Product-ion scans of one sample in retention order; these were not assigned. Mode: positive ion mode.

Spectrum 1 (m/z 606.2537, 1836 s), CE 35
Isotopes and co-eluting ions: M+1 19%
mass <- c(343.274, 357.160, 361.126, 374.143, 445.182, 455.326, 456.230, 473.246, 479.568, 486.195, 498.062, 506.118, 515.141, 546.040, 547.694, 557.210, 568.340, 569.682, 571.362, 573.107, 574.975, 576.864, 579.115, 584.865, 587.570, 588.441, 589.154, 590.301, 591.269, 592.350, 593.903, 594.610, 596.514, 597.440, 599.808)
y <- c(5, 3, 6, 35, 4, 4, 6, 100, 5, 3, 4, 3, 4, 4, 4, 7, 7, 4, 7, 4, 6, 6, 9, 5, 10, 22, 15, 5, 7, 18, 9, 5, 9, 6, 7)

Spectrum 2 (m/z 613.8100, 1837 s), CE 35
mass <- c(271.036, 272.326, 353.663, 437.922, 451.904, 457.776, 487.372, 499.523, 504.386, 507.186, 515.278, 521.189, 531.494, 552.125, 561.151, 562.947, 563.921, 566.849, 568.386, 570.577, 571.771, 573.206, 576.915, 583.161, 587.049, 588.177, 590.174, 592.312, 594.009, 595.378, 596.819, 599.634, 601.357, 602.936, 604.389, 605.649)
y <- c(22, 11, 13, 10, 14, 11, 22, 10, 27, 23, 18, 12, 11, 29, 14, 20, 16, 23, 35, 19, 22, 28, 26, 15, 23, 12, 29, 11, 53, 91, 41, 100, 34, 24, 43, 28)

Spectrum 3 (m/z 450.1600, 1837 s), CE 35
mass <- c(215.257, 270.950, 307.231, 335.179, 346.880, 354.178, 368.304, 405.672, 411.962, 414.209, 415.379, 416.184, 419.264, 428.958, 432.393, 433.411, 436.758, 437.897, 438.960, 439.975, 441.096, 442.267)
y <- c(3, 100, 6, 58, 4, 3, 4, 5, 8, 6, 10, 4, 3, 6, 51, 26, 4, 6, 15, 4, 13, 14)

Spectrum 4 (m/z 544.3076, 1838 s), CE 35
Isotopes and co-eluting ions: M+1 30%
mass <- c(203.864, 261.168, 285.155, 341.132, 370.275, 374.293, 398.294, 462.833, 476.481, 480.340, 485.924, 498.591, 509.387, 510.719, 513.100, 515.796, 518.743, 522.293, 524.001, 524.699, 526.366, 527.202, 527.849, 530.817, 533.817, 535.094, 535.992)
y <- c(3, 25, 7, 20, 24, 100, 55, 3, 4, 3, 10, 5, 7, 6, 4, 4, 4, 4, 4, 10, 34, 22, 11, 7, 17, 33, 20)

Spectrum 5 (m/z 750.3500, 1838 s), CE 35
mass <- c(455.191, 588.174, 639.816, 666.408, 678.326, 695.391, 696.337, 711.493, 714.027, 717.056, 718.000, 719.933, 721.541, 722.947, 727.292, 729.925, 732.257, 735.124, 736.992, 737.873, 739.540, 741.153)
y <- c(6, 4, 4, 18, 6, 11, 45, 4, 7, 9, 6, 4, 8, 6, 12, 6, 100, 8, 3, 11, 5, 9)

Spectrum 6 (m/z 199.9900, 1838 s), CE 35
mass <- c(154.106, 158.941, 182.087)
y <- c(19, 100, 10)

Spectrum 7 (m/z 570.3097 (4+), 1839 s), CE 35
mass <- c(446.041, 521.204, 537.471, 541.272, 543.681, 548.530, 549.446, 550.381, 555.538, 556.914, 558.477, 559.504, 560.410, 561.582, 562.234, 597.345, 598.255, 629.434, 635.136, 667.241, 669.349, 673.040, 701.857, 710.004, 715.675, 716.336, 721.256, 1931.957, 1952.815, 1956.440, 1959.012, 1977.796, 1979.040, 1979.732, 1993.518, 1998.885)
y <- c(5, 5, 22, 5, 10, 4, 4, 6, 7, 9, 9, 8, 6, 15, 4, 63, 6, 4, 62, 4, 7, 44, 7, 5, 30, 100, 7, 8, 10, 14, 25, 7, 4, 5, 12, 18)

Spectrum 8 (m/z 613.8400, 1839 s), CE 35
mass <- c(226.258, 267.123, 271.043, 402.426, 436.906, 462.007, 467.506, 468.998, 478.114, 527.255, 531.625, 535.375, 551.231, 556.630, 565.013, 568.032, 571.668, 574.844, 575.748, 576.655, 578.429, 580.691, 584.186, 586.134, 586.867, 588.079, 590.803, 592.121, 592.820, 595.319, 596.202, 598.994, 600.218, 601.069, 602.349, 605.724)
y <- c(7, 6, 15, 12, 6, 13, 11, 11, 8, 9, 10, 6, 7, 6, 25, 19, 6, 25, 27, 9, 16, 15, 41, 26, 42, 36, 22, 9, 35, 35, 34, 8, 100, 40, 34, 58)

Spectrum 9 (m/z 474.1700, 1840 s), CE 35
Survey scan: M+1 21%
mass <- c(327.180, 345.140, 456.223, 460.846, 464.965, 466.558)
y <- c(100, 24, 28, 3, 3, 3)

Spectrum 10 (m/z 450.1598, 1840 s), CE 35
mass <- c(271.097, 307.112, 335.088, 375.937, 410.888, 415.012, 428.047, 429.235, 430.393, 431.483, 432.176, 432.900, 437.360, 438.342, 439.731, 440.833)
y <- c(100, 6, 34, 3, 6, 9, 3, 4, 3, 5, 24, 8, 5, 13, 9, 13)

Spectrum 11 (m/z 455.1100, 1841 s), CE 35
mass <- c(293.186, 294.147, 430.478, 437.385)
y <- c(100, 4, 3, 11)

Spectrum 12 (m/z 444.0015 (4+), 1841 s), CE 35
mass <- c(223.223, 316.189, 402.438, 405.504, 409.269, 412.052, 413.549, 416.015, 425.248, 432.483, 433.496, 434.787, 437.357, 469.936, 478.845, 479.460, 489.822, 505.036, 507.496, 548.278, 549.235, 550.001, 554.043, 554.808, 560.330, 562.791, 563.497, 572.026, 573.096, 598.556, 607.681, 631.568, 655.829, 656.581, 665.225, 666.181)
y <- c(42, 26, 6, 8, 9, 10, 12, 13, 23, 17, 9, 11, 8, 9, 6, 8, 6, 9, 10, 13, 19, 16, 18, 9, 12, 26, 16, 58, 7, 9, 14, 11, 15, 15, 100, 10)

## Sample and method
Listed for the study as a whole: food metagenome, blank sample
Acquired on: LTQ-FT (Thermo Fisher Scientific)
Sample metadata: food: Bread; organism: food metagenome
Project: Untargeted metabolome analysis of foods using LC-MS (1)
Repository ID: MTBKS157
